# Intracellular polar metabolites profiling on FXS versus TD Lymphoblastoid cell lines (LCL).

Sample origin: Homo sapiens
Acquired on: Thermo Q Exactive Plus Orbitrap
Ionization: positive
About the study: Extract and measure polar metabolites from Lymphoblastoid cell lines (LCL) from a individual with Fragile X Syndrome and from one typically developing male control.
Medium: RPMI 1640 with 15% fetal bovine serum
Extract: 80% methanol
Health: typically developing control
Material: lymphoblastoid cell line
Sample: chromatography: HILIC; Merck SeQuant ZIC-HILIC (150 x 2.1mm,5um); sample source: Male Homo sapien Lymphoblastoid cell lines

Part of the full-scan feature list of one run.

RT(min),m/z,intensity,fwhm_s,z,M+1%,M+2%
7.82,114.066,4.2e5,7,-,-,-
7.84,132.070,4.0e5,16,1,13,-
7.86,104.107,6.4e6,22,-,-,-
7.89,132.066,6.8e7,13,1,0,1
7.89,133.080,6.0e6,9,1,2,-
7.89,86.061,4.6e6,10,1,5,-
7.89,133.069,4.0e6,13,1,2,-
7.89,133.074,1.4e6,11,1,3,-
7.89,114.055,9.1e5,9,1,7,-
7.91,132.077,1.4e8,13,1,4,1
7.91,130.159,2.9e6,7,-,-,-
7.94,258.110,4.7e7,11,1,9,1
7.94,280.092,7.0e6,11,1,8,1
7.94,106.087,2.9e6,14,1,4,-
7.94,114.066,8.3e5,13,1,8,-
7.94,296.066,7.8e5,14,-,-,-
7.98,365.105,7.4e5,23,1,16,-
7.98,194.102,3.9e5,34,-,-,-
8.01,90.055,1.4e7,11,1,4,-
8.01,129.066,4.3e6,11,1,5,-
8.01,72.081,5.4e5,27,-,-,-
8.01,126.022,5.0e5,4,-,-,-
8.03,83.061,8.4e5,39,-,-,-
8.06,156.077,5.2e6,53,-,-,-
8.06,348.070,2.2e6,13,1,11,-
8.06,110.072,8.3e5,34,1,7,-
8.06,309.129,7.5e5,13,1,13,-
8.06,131.118,6.0e5,44,-,-,-
8.06,331.111,3.9e5,9,-,-,-
8.08,84.045,1.1e7,4,-,-,-
8.08,170.058,7.8e6,11,1,5,1
8.08,169.058,3.7e6,10,1,7,10
8.08,74.097,3.2e6,10,-,-,-
8.08,88.076,2.3e6,18,-,-,-
8.08,72.081,5.9e5,38,-,-,-
8.13,101.071,3.3e6,7,1,6,-
8.13,147.095,5.0e5,13,-,-,-
8.15,123.055,2.7e6,29,1,7,-
8.15,110.027,2.6e6,7,1,3,5
8.15,116.071,1.6e6,16,-,-,-
8.15,332.562,1.1e6,14,-,-,-
8.17,147.076,2.5e8,14,1,6,1
8.17,130.050,1.7e8,14,1,0,1
8.17,84.045,2.8e7,13,1,5,-
8.17,171.076,1.4e7,14,1,7,1
8.17,131.053,9.6e6,14,1,2,-
8.17,664.116,3.6e6,14,1,25,9
8.17,148.073,2.0e6,14,1,5,-
8.17,146.093,1.2e6,13,-,-,-
8.20,126.022,1.9e7,13,1,2,4
8.20,110.027,2.8e6,7,1,3,5
8.20,102.055,8.7e5,13,-,-,-
8.20,96.045,5.1e5,80,-,-,-
8.22,104.107,1.0e7,19,-,-,-
8.22,86.097,3.2e6,6,-,-,-
8.22,167.048,1.3e6,11,-,-,-
8.22,118.086,9.7e5,39,-,-,-
8.22,147.059,6.2e5,14,-,-,-
8.22,130.036,3.9e5,14,-,-,-
8.24,87.056,5.8e5,6,-,-,-
8.29,157.080,3.9e5,24,-,-,-
8.32,133.061,1.1e7,13,1,5,-
8.32,116.034,5.1e5,9,-,-,-
8.32,203.223,4.3e5,56,-,-,-
8.36,148.080,3.6e6,10,-,-,-
8.36,365.105,2.5e6,10,1,15,4
8.36,234.077,1.3e6,10,1,7,4
8.36,155.043,9.4e5,9,-,-,-
8.36,250.051,5.0e5,19,1,9,7
8.39,90.055,6.3e6,11,1,4,-
8.41,88.076,2.2e6,16,-,-,-
8.41,361.183,6.6e5,13,1,12,-
8.44,144.982,1.2e6,56,1,7,-
8.46,104.107,4.6e6,19,-,-,-
8.48,104.071,7.3e6,11,1,5,-
8.48,84.045,5.8e6,6,-,-,-
8.48,87.045,1.9e6,14,1,4,-
8.48,86.061,1.6e6,11,1,6,-
8.48,90.092,1.0e6,30,1,5,-
8.48,118.061,6.3e5,4,-,-,-
8.51,308.091,3.3e7,11,1,10,4
8.51,74.097,3.2e6,26,-,-,-
8.51,227.114,1.4e6,11,1,9,-
8.51,118.087,9.5e5,11,1,6,-
8.51,179.049,5.2e5,11,-,-,-
8.53,330.073,6.2e6,13,1,10,4
8.53,130.159,3.4e6,34,-,-,-
8.53,346.047,9.5e5,11,-,-,-
8.53,131.118,7.2e5,30,-,-,-
8.53,519.179,4.5e5,9,1,15,-
8.55,83.061,7.3e5,21,-,-,-
8.58,118.061,3.3e6,11,1,4,-
8.58,178.123,3.9e5,30,-,-,-
8.60,513.139,6.8e5,8,1,20,-
8.60,76.040,6.5e5,11,-,-,-
8.63,148.060,1.5e8,11,1,0,1
8.63,84.045,1.8e7,11,1,5,-
8.63,149.064,8.8e6,11,1,2,-
8.63,102.055,6.9e6,11,1,5,-
8.63,399.144,3.6e6,14,1,15,4
